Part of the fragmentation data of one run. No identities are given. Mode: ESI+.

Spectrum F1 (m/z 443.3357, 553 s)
99.0447	26
123.0410	40
137.0954	30
177.0882	26
179.1063	33
181.0843	26
197.0757	24
211.0884	25
223.0942	24
237.1111	54
441.2130	23
441.3293	24
441.3518	32
443.3359	999

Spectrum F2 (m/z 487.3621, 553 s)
109.1015	20
123.0393	25
123.0815	57
139.0760	23
165.0532	29
181.0851	24
209.0805	24
323.1452	19
485.3587	30
487.3612	999

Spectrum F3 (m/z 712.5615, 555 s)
123.0436	15
137.0581	11
179.0687	7
181.0848	8
195.1001	8
209.0766	12
237.1113	10
253.1092	7
283.1144	6
365.1833	7
395.2044	6
429.3447	9
444.3575	72
445.3430	31
446.3408	6
473.3324	9
490.3619	28
491.3651	11
650.5544	8
709.5662	13
710.4841	6
712.5612	999

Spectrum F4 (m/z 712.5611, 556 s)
123.0415	133
137.0570	82
163.0732	65
193.0829	50
209.0772	109
221.1127	69
237.1114	68
279.1230	68
293.1715	47
297.1339	50
311.1468	71
323.1484	54
351.1456	50
353.1562	67
369.1902	49
383.1606	45
403.2021	48
413.1794	50
444.3608	92
445.3390	46
490.3695	67
712.5569	999

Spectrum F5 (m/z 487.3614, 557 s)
123.0397	42
123.0769	28
137.0554	25
188.0694	66
197.0785	33
205.0927	27
209.0779	38
251.1309	29
267.1271	26
431.3465	47
485.2148	23
485.3758	88
487.3605	999

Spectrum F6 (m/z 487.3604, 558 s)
123.0418	21
146.0599	19
159.0934	46
170.0598	19
181.0852	32
188.0699	76
205.1006	30
431.3513	26
485.3496	46
485.3814	81
487.3612	999

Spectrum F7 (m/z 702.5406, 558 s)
123.0395	69
195.1130	128
212.1388	65
240.1342	127
241.1195	81
258.1461	232
265.1077	58
294.2801	113
311.3072	126
319.1840	51
332.2207	49
398.1783	71
416.3247	96
434.3400	426
435.3396	139
462.3320	212
463.3366	58
480.3439	999
481.3454	212
485.2075	77
656.5325	50
702.5405	135

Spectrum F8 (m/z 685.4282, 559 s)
122.0265	690
151.9831	215
153.9983	235
177.9987	345
195.0255	131
203.1794	141
221.1900	152
223.0207	92
223.2060	100
241.0312	999
255.1789	149
279.1774	115
292.2269	325
326.2154	139
342.2099	701
343.2125	145
344.2253	659
345.2294	165
417.2249	132
463.2301	975
464.2334	270
465.2292	105

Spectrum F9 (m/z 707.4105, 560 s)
175.9813	12
197.0811	9
263.0139	17
320.2004	28
321.2044	9
332.2192	90
333.2245	23
364.1899	12
366.2054	28
396.1685	10
398.1801	136
399.1809	37
400.1837	12
439.2076	19
440.1986	19
441.2006	9
485.2106	214
486.2155	56
487.2111	24
707.4095	999

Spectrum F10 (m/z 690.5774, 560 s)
122.0258	801
124.0224	375
153.9785	194
153.9957	134
155.9947	229
177.9983	248
179.9965	273
223.2048	140
241.0298	271
242.0328	160
243.0266	761
279.1773	168
292.2256	346
293.2338	165
342.2118	438
343.2128	393
344.2211	618
345.2280	392
346.2232	518
464.2331	345
465.2286	999
466.2317	328

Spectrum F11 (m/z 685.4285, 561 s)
122.0266	801
151.9830	238
153.9988	207
177.9989	392
195.0254	144
203.1795	136
221.1900	142
223.0206	108
223.2054	116
241.0311	999
255.1778	149
279.1778	123
292.2277	338
326.2153	133
342.2102	673
343.2131	140
344.2254	719
345.2285	159
417.2245	110
463.2297	923
464.2322	258
465.2280	113

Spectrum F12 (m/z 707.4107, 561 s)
175.9818	12
263.0132	26
320.2036	35
332.2198	100
333.2249	21
364.1909	9
366.2073	37
367.2094	11
396.1669	8
398.1801	187
399.1841	38
400.1780	20
439.2038	19
440.1877	20
485.2118	198
486.2166	55
487.2087	26
707.4106	999

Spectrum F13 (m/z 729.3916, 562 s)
123.0414	90
137.0576	35
138.0563	32
163.0706	34
181.0850	72
197.0775	61
209.0822	47
223.0943	41
237.1281	34
239.1269	63
253.1083	36
253.1429	53
267.1161	38
283.1179	49
341.1648	33
354.2025	579
355.2038	117
381.1843	38
388.1882	111
420.1616	436
507.1957	64
729.3899	999

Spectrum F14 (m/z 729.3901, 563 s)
123.0416	76
137.0560	101
148.9649	49
181.0829	114
209.0742	65
211.0934	68
237.1164	72
251.1245	47
253.1040	48
253.1421	50
265.1054	54
293.1322	58
354.1999	700
355.2088	92
367.1718	60
369.1897	69
388.1856	79
420.1594	273
421.1641	61
422.1700	48
507.1944	58
729.3901	999

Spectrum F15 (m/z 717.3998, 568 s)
105.9777	135
122.0267	678
123.0394	120
151.9835	212
153.9988	172
185.9729	233
209.9714	307
223.2050	147
237.9645	92
273.0034	999
274.0051	109
274.9982	156
292.2283	181
326.2134	276
342.2081	128
344.2262	364
376.1983	247
449.2007	121
495.2005	993
496.2050	220
497.2006	158
715.3644	93

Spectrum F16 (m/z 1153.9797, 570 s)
115.0858	55
292.2635	113
337.2846	183
338.2844	51
355.2953	627
356.2991	143
559.4835	85
577.4939	999
578.4962	386
579.5005	74

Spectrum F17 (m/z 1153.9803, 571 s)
115.0871	80
292.2644	142
293.2701	42
337.2854	169
338.2884	68
355.2958	745
356.2988	158
559.4828	81
577.4947	999
578.4951	357
579.5027	91

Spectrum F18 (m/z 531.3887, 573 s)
109.0652	15
115.0736	14
121.0634	22
123.0428	27
137.0563	24
137.0930	18
139.0725	16
149.0552	22
164.0828	23
179.1019	16
191.0654	15
197.0777	34
209.0788	28
211.0953	29
237.1099	33
251.0920	14
251.1242	15
253.1061	15
255.1205	14
473.4026	34
529.4226	89
531.3872	999

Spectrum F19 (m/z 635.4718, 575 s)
80.0242	20
123.0404	27
144.0820	20
175.0720	20
179.0665	18
181.0831	41
193.0816	26
195.0965	31
223.1008	25
255.1219	24
263.1579	22
306.2801	20
362.2271	55
369.3107	23
503.3935	18
591.5049	39
602.4393	26
632.4769	21
633.3420	26
633.4554	372
635.4728	999

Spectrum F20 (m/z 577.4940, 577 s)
115.0856	280
116.0712	84
123.0405	40
133.0986	65
292.2643	94
337.2845	204
338.2694	115
355.2951	571
356.2982	114
575.4127	999
577.4894	48

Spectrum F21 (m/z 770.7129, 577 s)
266.2485	601
267.2483	84
337.3212	999
338.3240	239
544.5206	753
545.5208	318
546.5201	81
562.5310	636
563.5336	299
564.5375	49
635.4728	63
770.7134	286

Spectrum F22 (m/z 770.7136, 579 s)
266.2484	580
267.2514	97
337.3214	999
338.3255	246
339.3305	42
544.5198	588
545.5179	289
546.5156	65
562.5301	599
563.5337	211
564.5359	58
770.7154	277

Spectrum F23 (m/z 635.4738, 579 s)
120.0633	31
123.0417	40
179.0693	30
181.0837	39
183.0597	24
195.0985	36
197.0780	37
235.0961	25
279.1571	37
293.1698	27
327.1477	30
335.1466	35
362.2327	97
379.1701	34
379.2243	28
573.4527	32
602.4409	108
632.4910	24
633.3479	43
633.4537	476
633.5330	25
635.4720	999

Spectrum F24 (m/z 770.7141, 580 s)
266.2480	606
267.2516	107
280.2630	52
337.3217	999
338.3247	253
544.5201	670
545.5203	304
546.5202	74
562.5308	647
563.5343	261
564.5365	46
770.7122	275

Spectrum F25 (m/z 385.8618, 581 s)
109.0998	135
111.0821	83
121.0611	73
123.0408	144
123.0793	96
123.1185	73
125.0933	81
135.1177	180
137.0547	85
144.0813	583
145.0816	205
183.0652	125
197.0779	157
224.2034	90
237.1110	161
253.1043	98
266.2486	999
267.2521	274
280.2646	258
284.2838	81
337.3204	134
383.2064	75

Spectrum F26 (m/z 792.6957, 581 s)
123.0420	8
137.0586	6
153.0508	5
193.0840	6
195.1038	10
209.1151	5
237.1106	7
255.1204	6
313.1610	6
369.1923	7
375.1700	5
379.1721	7
437.2179	5
439.2274	5
789.5903	7
792.6962	999

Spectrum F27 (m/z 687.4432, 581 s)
122.0266	824
123.0405	189
151.9837	305
153.9979	188
177.9974	317
195.0237	122
203.1785	114
223.0201	123
223.2059	162
241.0317	916
242.0335	127
292.2289	229
294.2424	144
342.2089	322
344.2263	999
345.2289	192
346.2388	246
417.2302	131
463.2299	715
464.2331	167
465.2472	400
685.4321	133

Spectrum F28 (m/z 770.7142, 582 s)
266.2481	554
267.2512	93
280.2645	44
337.3218	999
338.3256	204
544.5206	649
545.5198	289
546.5192	63
562.5311	599
563.5343	214
564.5392	50
770.7158	252

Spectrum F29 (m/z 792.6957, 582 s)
123.0418	6
209.0761	7
267.1180	6
792.6960	999

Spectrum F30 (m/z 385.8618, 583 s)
109.1009	76
112.0747	71
120.0785	76
121.0999	54
123.0418	76
123.1165	45
135.1179	97
137.0942	61
144.0814	284
168.1419	46
179.0667	49
183.0618	58
196.1684	62
210.1839	109
224.1994	60
255.1180	97
265.2629	58
266.2474	999
267.2514	145
268.2581	53
280.2641	188
337.3221	128

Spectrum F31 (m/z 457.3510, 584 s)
109.0674	23
121.0634	69
123.0407	100
181.0812	36
183.0623	29
193.0867	25
197.0805	41
209.0762	39
235.0529	35
236.0523	33
251.1285	31
253.1042	32
255.1255	32
291.1141	130
295.1505	27
347.1771	116
455.2391	25
455.3246	24
457.3513	999

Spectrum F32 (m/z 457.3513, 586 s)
121.0649	28
123.0417	56
137.0547	43
139.0757	23
179.0650	30
183.0638	25
192.1058	20
193.0857	26
197.0751	23
211.0964	23
235.0546	36
237.1116	23
255.1254	29
267.1187	30
269.1403	30
291.1158	52
292.1198	25
295.1479	21
325.1665	21
347.1776	74
455.3351	32
457.3507	999

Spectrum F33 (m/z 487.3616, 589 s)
120.0815	18
123.0410	40
138.0645	13
147.0819	12
181.0802	13
197.0755	12
209.0789	25
223.0943	21
429.3449	12
485.3095	18
485.3541	22
485.3997	26
487.3601	999

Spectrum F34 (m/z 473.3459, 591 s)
123.0407	44
137.0568	60
179.0653	27
181.0829	21
197.0738	24
207.1018	31
255.1094	32
281.1376	32
341.1586	32
470.3878	23
471.3311	58
473.3461	999

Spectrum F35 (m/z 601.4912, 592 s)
123.0418	32
137.0554	9
179.0682	9
181.0851	16
193.0854	9
209.0736	8
237.1094	11
253.1066	9
280.2674	12
311.1434	10
331.2720	34
332.2574	26
333.2884	54
334.2789	49
377.2773	45
378.2810	12
379.2935	68
380.3000	18
543.4319	11
599.3145	14
599.4741	23
601.4919	999

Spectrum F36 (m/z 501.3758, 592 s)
121.0639	30
123.0407	97
137.0599	21
163.0685	21
179.0974	18
181.0826	50
195.1077	40
197.0766	17
209.0771	33
209.1147	22
211.0919	20
223.0922	18
237.1145	41
238.1174	18
239.1230	19
251.1241	25
255.1202	45
267.1226	21
295.1537	30
499.2220	21
499.3524	24
501.3766	999

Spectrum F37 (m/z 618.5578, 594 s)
123.0398	58
137.0560	67
157.1334	222
181.0854	83
280.2638	143
281.2636	67
295.1533	59
345.2871	110
346.2713	51
378.3499	304
379.3465	101
391.2962	69
393.9709	65
396.3589	515
397.3617	134
477.9920	93
540.0096	175
558.0179	67
615.5086	999
616.4341	58
616.5106	610
618.5599	69

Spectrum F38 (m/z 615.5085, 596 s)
123.0418	64
137.0558	39
164.0830	22
181.0830	47
193.0831	22
197.0777	25
209.0792	22
221.1161	32
237.1090	51
280.2619	32
311.1535	23
329.1593	38
345.2910	54
346.2704	44
347.3039	80
348.2902	57
378.3472	26
391.2926	36
393.3063	54
396.3573	48
613.4913	178
615.5070	999

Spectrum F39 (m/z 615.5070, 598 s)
123.0411	26
139.0724	16
181.0838	16
193.0805	12
195.0978	21
197.0781	12
209.0780	13
237.1085	12
251.1224	13
295.1497	13
329.1588	12
345.2841	60
346.2756	51
347.3045	33
348.2934	32
391.2925	38
392.3025	12
393.3079	28
396.3569	22
612.5072	18
613.4902	40
615.5079	999

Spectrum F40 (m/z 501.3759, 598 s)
95.0556	16
123.0421	43
137.0560	43
163.0744	25
180.1122	15
181.0839	66
191.0682	22
195.1006	45
197.0768	28
211.0958	18
223.0939	26
235.1273	21
267.1237	23
303.1292	16
369.1828	17
499.2944	28
499.3619	28
501.3765	999

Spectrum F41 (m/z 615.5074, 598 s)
123.0406	28
179.1048	14
193.0842	14
197.0772	29
209.0770	14
211.0946	13
237.1098	13
255.1173	13
295.1568	19
309.1628	12
337.1642	13
345.2893	64
346.2802	31
347.3033	106
348.2890	76
391.2918	48
393.3080	62
394.3103	19
557.4500	13
612.5239	13
613.4810	41
615.5059	999

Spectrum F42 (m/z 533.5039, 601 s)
294.2794	999
295.2827	207
311.3064	922
312.3091	205
531.3867	176
533.5041	146

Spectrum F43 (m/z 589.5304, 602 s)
84.0805	176
101.1083	50
123.0420	61
128.1077	145
195.1017	59
280.2649	73
294.2785	546
295.2802	101
311.3056	790
312.3086	170
323.3063	999
324.3087	271
349.3233	95
350.3022	67
355.2959	59
367.3315	230
368.3359	102
369.3107	83
533.5056	227
534.5099	56
587.4664	85
589.5297	145

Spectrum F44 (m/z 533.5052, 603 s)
294.2798	999
295.2830	206
311.3065	784
312.3098	177
533.5056	118

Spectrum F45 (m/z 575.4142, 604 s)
116.0711	92
123.0390	17
137.0571	27
179.1068	17
181.0829	18
193.0813	20
195.0983	20
197.0782	17
209.0774	15
235.1315	16
237.1118	20
267.1194	21
279.1208	16
294.2789	21
336.2545	114
337.2596	37
361.2711	16
572.4714	19
573.2994	16
573.3958	41
573.4753	54
575.4144	999

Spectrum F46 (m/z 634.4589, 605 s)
116.0703	45
121.0642	695
122.0670	91
123.0424	59
138.0905	471
139.0939	46
203.1783	49
221.1910	44
336.2528	52
358.2389	275
358.2749	999
359.2753	250
360.2532	82
376.2838	273
377.2859	68
394.2490	81
412.2629	95
598.4456	174
599.4533	57
600.4587	119
632.4581	54
634.4590	202

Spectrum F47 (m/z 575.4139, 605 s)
116.0697	111
123.0416	39
179.1023	22
195.1016	18
197.0762	17
209.0769	25
221.1148	18
237.1103	14
255.1215	18
290.2480	16
295.1562	13
311.1464	13
311.3046	16
336.2535	95
337.2549	16
355.3014	17
515.4493	18
516.4479	15
573.2193	13
573.4114	49
573.4844	47
575.4130	999

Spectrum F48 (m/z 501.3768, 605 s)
123.0407	77
123.0819	27
148.0611	18
165.0534	21
179.1028	21
181.0830	55
183.0609	20
193.0826	18
195.1009	17
197.0776	38
209.0792	39
223.0958	24
235.1302	41
251.1250	23
253.1342	24
255.1219	24
283.1136	18
445.3625	26
498.4121	19
499.2686	22
499.3566	20
501.3758	999

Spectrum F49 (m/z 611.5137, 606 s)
116.0713	577
123.0425	220
181.0847	165
195.0983	76
197.0780	118
207.1000	93
209.0771	152
211.0965	85
251.1280	79
253.1062	109
255.1192	91
267.1242	88
295.1509	91
323.1455	95
336.2529	624
341.1660	112
351.1769	115
372.2304	185
390.2339	86
555.4856	819
556.4877	330
611.5104	999

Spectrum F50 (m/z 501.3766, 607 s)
123.0426	25
123.0805	16
127.0766	14
137.0581	28
163.0700	19
177.0903	15
179.1022	20
181.0842	39
195.0982	50
197.0800	27
211.0929	18
235.1256	15
237.1109	72
239.1243	18
251.1214	18
255.1220	14
293.1711	14
295.1503	19
311.1422	14
445.3562	14
499.3570	31
501.3756	999

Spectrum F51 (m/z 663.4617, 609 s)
120.0794	153
123.0401	81
137.0565	37
166.0872	225
177.0882	30
195.1001	40
197.0805	57
211.0942	57
223.0949	46
237.1103	27
239.1254	29
251.1294	28
253.1033	37
323.1525	38
325.1660	46
329.1618	40
363.1773	29
386.2632	27
660.5377	31
661.3547	40
661.4555	49
663.4656	999

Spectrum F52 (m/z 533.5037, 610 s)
294.2794	999
295.2830	206
311.3051	766
312.3091	194
531.3852	789
533.5051	124

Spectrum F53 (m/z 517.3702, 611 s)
123.0429	37
137.0552	25
181.0832	33
193.0843	18
197.0779	44
207.0992	25
207.1405	16
211.0915	17
221.1143	20
223.1018	16
251.1274	23
255.1193	15
280.2625	181
281.2615	15
295.1549	22
297.2890	37
311.1445	18
514.4198	22
515.2604	31
515.3453	37
515.4433	165
517.3713	999

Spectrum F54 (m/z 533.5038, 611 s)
123.0406	49
294.2791	725
295.2826	133
311.3062	633
312.3084	150
531.3865	999
533.5027	87

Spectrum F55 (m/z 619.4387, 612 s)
109.1006	20
123.0400	71
179.0671	20
181.0833	32
191.1058	18
195.0967	23
207.1035	31
209.1177	21
211.0979	19
279.1241	21
293.1355	27
329.1651	28
338.3387	28
355.3673	25
393.9709	31
477.9856	34
540.0076	127
558.0092	27
617.3266	41
617.4274	29
617.5052	42
619.4385	999

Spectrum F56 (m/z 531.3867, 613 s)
123.0417	47
137.0563	24
179.0682	17
181.0810	22
197.0768	14
209.0749	21
294.2787	360
295.2798	47
311.3053	316
312.3101	42
349.1795	23
529.3464	17
529.4260	18
531.3864	999

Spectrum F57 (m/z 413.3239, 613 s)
123.0408	107
181.0873	33
191.0695	27
209.0784	50
223.0926	48
224.0934	25
237.1113	49
251.0952	20
255.1165	23
411.2039	41
413.3233	999

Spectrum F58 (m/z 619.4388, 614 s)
137.0571	29
153.0527	16
181.0823	18
193.0819	24
275.1980	22
307.1591	17
309.1329	17
311.1393	16
313.1585	16
338.3476	18
341.1547	16
415.9716	19
455.9829	18
476.0005	20
477.9902	26
540.0062	65
558.0151	40
616.5005	26
617.3190	26
617.4199	39
617.5231	26
619.4387	999

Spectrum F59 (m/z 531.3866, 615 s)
123.0359	16
137.0558	20
163.0711	13
183.0631	10
193.0876	11
195.0990	12
197.0758	14
207.1004	10
209.0811	19
222.1205	10
237.1066	14
267.1176	9
293.2978	14
294.2791	207
295.2826	35
311.3055	199
312.3092	34
329.1585	11
529.3577	24
529.4203	11
529.4549	26
531.3854	999

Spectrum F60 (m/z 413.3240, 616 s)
123.0412	71
123.0796	53
181.0841	41
195.0964	26
197.0767	34
209.0789	49
211.0945	28
223.0931	56
237.1096	52
255.1158	24
267.1197	28
283.1119	24
411.2023	31
411.2357	25
413.3247	999

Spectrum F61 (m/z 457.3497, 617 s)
123.0425	63
137.0554	56
153.0519	26
163.0750	21
165.0568	19
181.0836	42
183.0605	30
195.1005	39
197.0775	41
207.0993	20
209.0769	63
210.0793	15
211.0934	18
237.1123	38
251.1272	28
255.1189	25
267.1253	26
269.1390	16
295.1372	18
325.1605	38
455.2203	17
457.3487	999

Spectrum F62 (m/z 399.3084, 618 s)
121.0640	23
123.0405	33
125.0927	17
137.0566	22
169.0457	24
179.0699	24
183.0626	28
195.0978	26
207.1006	17
209.0782	45
211.0930	22
223.0942	22
237.1105	41
238.1133	18
253.1461	17
255.1245	22
267.1214	19
271.1176	20
397.1833	29
397.2184	20
397.2910	29
399.3087	999

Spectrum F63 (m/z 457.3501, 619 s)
121.0619	39
123.0399	74
137.0575	30
165.0530	19
177.0877	15
179.0708	15
181.0821	39
183.0645	41
193.0876	37
195.0989	31
197.0800	29
209.0782	40
210.0792	20
221.1133	26
235.1311	15
237.1118	38
255.1186	24
261.1320	18
267.1265	17
325.1590	15
455.2318	26
457.3497	999

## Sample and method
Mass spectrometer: maXis
Preparation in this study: Fatty acids chemically coupled to amines; crude mixtures analysed by LC-MS/MS on a Bruker maXis Q-ToF in positive mode, Kinetex polar C18 column, water/acetonitrile with 0.1% formic acid gradient.
Sample: run type: standard; material: synthetic N-acyl amide mixture from C15:1 fatty acid; method: LC-MS/MS positive mode, maXis Q-ToF
Project: Synthetic mixtures of acyl amides
